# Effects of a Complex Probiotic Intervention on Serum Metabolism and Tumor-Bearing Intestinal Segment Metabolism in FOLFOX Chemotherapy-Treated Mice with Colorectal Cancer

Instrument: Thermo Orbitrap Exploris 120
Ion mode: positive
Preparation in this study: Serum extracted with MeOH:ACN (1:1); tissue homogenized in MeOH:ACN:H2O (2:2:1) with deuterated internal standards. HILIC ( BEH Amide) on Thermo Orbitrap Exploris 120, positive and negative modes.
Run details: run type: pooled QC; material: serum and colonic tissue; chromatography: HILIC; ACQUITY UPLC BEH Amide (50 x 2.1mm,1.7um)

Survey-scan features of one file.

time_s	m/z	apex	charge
171	130.097	2.2e7	1
171	138.055	8.4e6	1
173	118.086	1.4e8	1
173	104.071	5.8e6	-
174	72.081	1.9e7	1
174	269.161	6.5e6	1
174	140.002	5.0e6	1
175	137.071	1.1e7	1
175	181.028	4.6e6	-
175	182.081	3.1e7	1
175	229.154	2.8e7	1
176	120.101	2.7e8	1
176	102.091	3.7e7	1
176	121.105	1.4e7	1
177	70.065	5.5e6	1
177	241.154	2.6e7	1
178	130.086	6.3e6	1
179	204.122	2.3e9	1
179	116.070	2.1e8	1
179	407.239	4.7e7	1
179	205.121	1.1e7	-
179	117.074	1.1e7	1
179	70.065	9.5e6	1
179	323.218	4.8e6	-
179	305.207	4.7e6	-
179	262.165	1.3e7	1
180	136.939	9.2e6	-
181	242.079	1.1e7	1
181	191.982	1.0e7	-
181	203.175	9.3e6	1
181	119.118	4.0e6	-
181	340.056	4.6e6	-
183	136.940	2.0e8	1
183	332.894	1.9e8	1
183	234.917	1.7e8	1
183	430.871	5.8e7	1
183	528.848	4.9e7	1
183	626.825	2.8e7	1
183	372.829	1.9e7	1
183	290.883	1.7e7	1
183	470.806	1.5e7	1
183	666.760	1.1e7	1
183	724.802	1.0e7	1
183	764.737	8.0e6	1
183	568.783	6.2e6	1
183	336.890	6.1e6	1
183	628.802	5.6e6	1
183	486.837	5.2e6	1
183	822.779	4.6e6	1
183	862.714	4.2e6	1
184	176.875	1.5e8	1
184	330.818	5.7e6	1
185	94.929	4.4e7	-
185	96.928	6.6e6	-
185	84.911	5.5e6	-
186	120.102	6.7e7	1
186	314.787	8.8e6	1
187	204.123	7.4e6	1
187	248.148	2.8e8	1
189	151.144	7.3e6	1
189	85.132	1.8e8	1
189	160.200	4.0e7	1
189	123.088	6.2e6	1
189	159.194	5.3e6	-
190	169.257	8.9e7	1
190	168.251	2.2e7	-
190	190.107	5.6e6	1
191	84.126	2.2e7	1
191	205.100	1.4e7	-
191	85.132	1.5e8	1
191	166.086	7.8e6	1
192	160.097	1.0e7	1
192	217.118	4.4e6	1
193	245.106	1.1e7	1
193	148.042	9.9e6	1
193	102.091	6.1e6	-
193	130.097	4.5e6	1
193	90.055	4.0e6	-
193	143.081	4.2e6	-
194	176.128	8.2e7	1
194	120.102	6.0e7	1
194	146.165	3.8e6	1
195	187.107	5.4e7	1
195	126.102	2.5e7	1
195	158.165	1.2e7	1
195	162.112	1.3e7	1
197	174.087	8.0e6	1
197	103.050	3.9e6	-
198	90.055	7.8e7	1
198	417.245	4.0e7	1
198	110.027	2.5e7	-
198	132.066	1.2e7	-
198	322.187	6.6e6	-
198	232.165	6.3e6	-
198	175.119	6.0e6	-
198	288.203	5.6e6	1
198	276.166	4.0e6	1
199	265.111	1.4e7	1
200	134.019	8.9e6	-
200	298.025	5.7e6	1
